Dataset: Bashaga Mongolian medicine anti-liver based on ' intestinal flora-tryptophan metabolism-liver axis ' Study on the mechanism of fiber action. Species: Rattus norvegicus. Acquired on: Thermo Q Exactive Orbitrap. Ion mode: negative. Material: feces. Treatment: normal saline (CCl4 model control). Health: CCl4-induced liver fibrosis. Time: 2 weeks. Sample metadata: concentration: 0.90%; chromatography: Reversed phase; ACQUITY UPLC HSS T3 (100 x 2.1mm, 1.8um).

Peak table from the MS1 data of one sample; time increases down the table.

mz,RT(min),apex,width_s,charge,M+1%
297.8270,7.46,1.2e5,37,-,-
314.8174,7.46,1.1e5,33,-,-
362.8754,7.46,1.0e5,260,-,-
507.3321,7.46,8.8e4,15,-,-
159.8591,7.46,7.2e4,41,-,-
197.9096,7.46,6.8e4,43,-,-
349.8669,7.46,6.1e4,54,-,-
326.8299,7.46,5.8e4,28,-,-
327.1997,7.46,5.3e4,9,-,-
217.8773,7.46,4.9e4,15,-,-
203.8553,7.46,4.9e4,9,-,-
478.3618,7.46,4.6e4,18,-,-
163.9126,7.46,4.1e4,39,-,-
267.1966,7.46,4.1e4,11,-,-
144.8719,7.46,3.8e4,20,-,-
248.9217,7.46,3.8e4,87,-,-
197.9016,7.46,3.4e4,26,-,-
265.8509,7.46,2.9e4,17,-,-
438.0224,7.46,2.6e4,11,-,-
192.9320,7.46,2.3e4,20,-,-
112.9843,7.50,2.2e5,26,-,-
659.5101,7.50,2.1e5,15,1,39
481.3534,7.50,1.9e5,11,-,-
583.3367,7.50,1.1e5,7,-,-
259.8162,7.50,1.1e5,74,-,-
361.2386,7.50,8.5e4,35,-,-
219.8623,7.50,4.9e4,22,-,-
142.8748,7.50,4.7e4,41,-,-
158.8457,7.50,4.3e4,31,-,-
362.7837,7.50,4.2e4,24,-,-
465.3212,7.50,3.8e4,76,-,-
253.8428,7.50,3.4e4,13,-,-
147.9167,7.50,3.4e4,31,-,-
335.8620,7.50,3.1e4,24,-,-
429.2973,7.53,1.4e5,13,-,-
313.2389,7.53,1.1e5,9,-,-
251.1651,7.53,7.9e4,9,-,-
494.1297,7.53,7.0e4,7,-,-
119.9063,7.53,3.7e4,15,-,-
171.8652,7.53,3.4e4,22,-,-
161.8837,7.53,3.1e4,31,-,-
497.3484,7.53,3.0e4,28,-,-
123.0075,7.53,3.0e4,22,-,-
561.3277,7.57,2.7e5,9,-,-
483.3118,7.57,2.5e5,9,-,-
581.3324,7.57,9.0e4,13,-,-
196.9257,7.57,6.4e4,87,-,-
241.7932,7.57,4.7e4,109,-,-
241.9111,7.57,4.4e4,15,-,-
261.8746,7.57,3.9e4,33,-,-
485.3481,7.57,3.8e4,9,-,-
482.7896,7.57,3.8e4,22,-,-
498.7843,7.57,3.6e4,26,-,-
185.9254,7.57,2.7e4,28,-,-
543.3903,7.61,3.5e5,9,-,-
433.3323,7.61,2.1e5,9,-,-
578.2189,7.61,1.8e5,11,-,-
546.2818,7.61,1.7e5,9,-,-
501.3221,7.61,1.4e5,9,-,-
563.2714,7.61,8.8e4,13,-,-
469.2952,7.61,7.5e4,17,-,-
165.8431,7.61,4.1e4,13,-,-
521.2937,7.61,3.9e4,11,-,-
316.8152,7.61,3.8e4,22,-,-
203.8441,7.61,3.1e4,22,-,-
295.9224,7.61,3.0e4,31,-,-
244.9028,7.61,2.4e4,22,-,-
190.9323,7.61,1.8e4,9,-,-
536.2084,7.64,2.0e5,7,-,-
497.2890,7.64,1.4e5,24,-,-
343.2489,7.64,1.3e5,13,-,-
495.3151,7.64,1.2e5,11,1,32
725.3963,7.64,1.1e5,9,-,-
155.8960,7.64,7.6e4,81,-,-
417.3010,7.64,6.6e4,13,-,-
471.3480,7.64,5.3e4,11,-,-
189.9308,7.64,4.4e4,24,-,-
341.8362,7.64,3.4e4,37,-,-
189.8633,7.64,3.1e4,31,-,-
428.8707,7.64,3.0e4,18,-,-
243.7903,7.64,2.8e4,26,-,-
122.0236,7.64,2.5e4,15,-,-
197.8890,7.68,3.0e5,227,-,-
242.8872,7.68,1.3e5,44,-,-
524.3159,7.68,1.2e5,24,1,47
269.9065,7.68,5.6e4,37,-,-
493.3538,7.68,5.4e4,22,-,-
244.8844,7.68,4.9e4,39,-,-
168.9306,7.68,3.5e4,24,-,-
206.8603,7.68,3.0e4,15,-,-
568.2180,7.72,3.9e5,7,-,-
604.1956,7.72,2.5e5,9,-,-
606.1921,7.72,2.3e5,9,-,-
570.2142,7.72,2.1e5,7,-,-
455.2418,7.72,2.0e5,13,-,-
595.2365,7.72,2.0e5,7,-,-
595.2890,7.72,1.2e5,9,-,-
609.2142,7.72,4.1e4,13,-,-
494.3575,7.72,3.3e4,24,-,-
101.9324,7.72,2.6e4,22,-,-
177.0912,7.72,2.5e4,15,-,-
583.3365,7.75,3.9e5,9,-,-
335.2593,7.75,2.3e5,9,-,-
243.1963,7.75,2.2e5,13,-,-
503.3379,7.75,2.1e5,9,-,-
451.3433,7.75,1.6e5,9,-,-
634.3336,7.75,1.5e5,11,-,-
439.2160,7.75,1.3e5,9,-,-
638.2762,7.75,1.2e5,9,-,-
556.3174,7.75,1.2e5,9,-,-
489.3587,7.75,1.0e5,17,-,-
666.2711,7.75,8.5e4,9,-,-
347.2262,7.75,5.6e4,17,-,-
371.1526,7.75,5.5e4,9,-,-
391.9183,7.75,4.3e4,9,-,-
220.8725,7.75,3.7e4,22,-,-
401.0875,7.75,3.1e4,44,-,-
463.3069,7.75,2.5e4,22,-,-
602.1790,7.79,1.4e5,6,-,-
491.3382,7.79,1.1e5,26,1,29
445.3322,7.79,8.9e4,11,-,-
419.2804,7.79,8.2e4,20,-,-
550.3847,7.79,6.1e4,9,-,-
525.2847,7.79,4.1e4,11,-,-
291.1603,7.79,3.4e4,15,-,-
366.2108,7.82,3.1e5,9,-,-
561.3279,7.82,2.3e5,9,-,-
526.3515,7.82,1.8e5,9,-,-
247.1702,7.82,1.7e5,9,-,-
524.3354,7.82,1.3e5,9,-,-
493.3017,7.82,8.8e4,13,-,-
456.0511,7.82,8.7e4,9,-,-
245.9030,7.82,8.4e4,76,-,-
361.2382,7.82,7.5e4,13,-,-
249.8917,7.82,7.5e4,44,-,-
198.8076,7.82,6.6e4,15,-,-
607.3310,7.82,6.1e4,9,-,-
196.8107,7.82,5.4e4,65,-,-
147.9409,7.82,5.0e4,76,-,-
299.2590,7.82,4.9e4,6,-,-
241.9112,7.82,3.8e4,15,-,-
405.3011,7.86,3.0e5,11,1,36
373.2383,7.86,2.9e5,9,-,-
221.5866,7.86,7.0e4,65,-,-
476.7763,7.86,4.5e4,35,-,-
492.7711,7.86,4.0e4,78,-,-
137.8907,7.86,3.7e4,17,-,-
116.9315,7.86,3.4e4,13,-,-
309.8566,7.86,2.6e4,24,-,-
189.8645,7.86,2.5e4,22,-,-
471.3480,7.90,3.0e5,9,-,-
225.8969,7.90,1.3e5,46,-,-
352.8536,7.90,5.9e4,44,-,-
343.2295,7.90,5.1e4,15,-,-
624.4555,7.90,4.8e4,33,-,-
653.4623,7.90,3.5e4,28,-,-
316.7785,7.90,2.3e4,13,-,-
453.3011,7.93,2.5e5,9,-,-
655.4788,7.93,1.2e5,41,1,39
463.3432,7.93,1.0e5,20,-,-
247.8987,7.93,3.9e4,109,-,-
541.3200,7.93,3.3e4,9,-,-
389.2701,7.93,3.0e4,37,-,-
519.3327,7.93,2.8e4,20,-,-
841.2743,7.93,2.1e4,17,-,-
375.2540,7.97,4.7e5,9,1,23
543.0987,7.97,4.0e5,11,1,21
465.1559,7.97,3.2e5,11,-,-
560.0884,7.97,2.7e5,11,1,21
442.1660,7.97,2.6e5,11,-,-
459.1560,7.97,2.2e5,13,-,-
577.0791,7.97,2.2e5,11,-,-
426.1018,7.97,1.6e5,11,-,-
550.0599,7.97,1.2e5,11,-,-
464.3157,7.97,1.2e5,9,-,-
476.1462,7.97,1.1e5,11,-,-
429.3006,7.97,1.1e5,11,-,-
331.2312,7.97,9.8e4,17,-,-
533.0701,7.97,9.5e4,9,-,-
481.1502,7.97,6.7e4,15,-,-
333.2205,7.97,6.4e4,9,-,-
328.0519,7.97,6.0e4,11,-,-
427.2015,7.97,5.5e4,15,-,-
628.0760,7.97,4.6e4,9,-,-
551.3952,7.97,4.6e4,63,-,-
549.3199,7.97,2.2e4,28,-,-
467.1563,7.97,2.0e4,9,-,-
328.2492,8.01,4.9e5,9,-,-
380.1659,8.01,3.9e5,11,1,27
455.3169,8.01,3.4e5,9,-,-
293.2123,8.01,3.3e5,11,1,15
416.1430,8.01,2.5e5,9,1,23
440.1502,8.01,2.4e5,11,1,24
414.1583,8.01,2.3e5,11,-,-
497.0938,8.01,1.8e5,11,1,38
482.1458,8.01,1.8e5,11,-,-
433.2181,8.01,1.7e5,15,-,-
462.0791,8.01,1.6e5,11,-,-
255.1963,8.01,1.5e5,9,-,-
485.3270,8.01,1.5e5,9,-,-
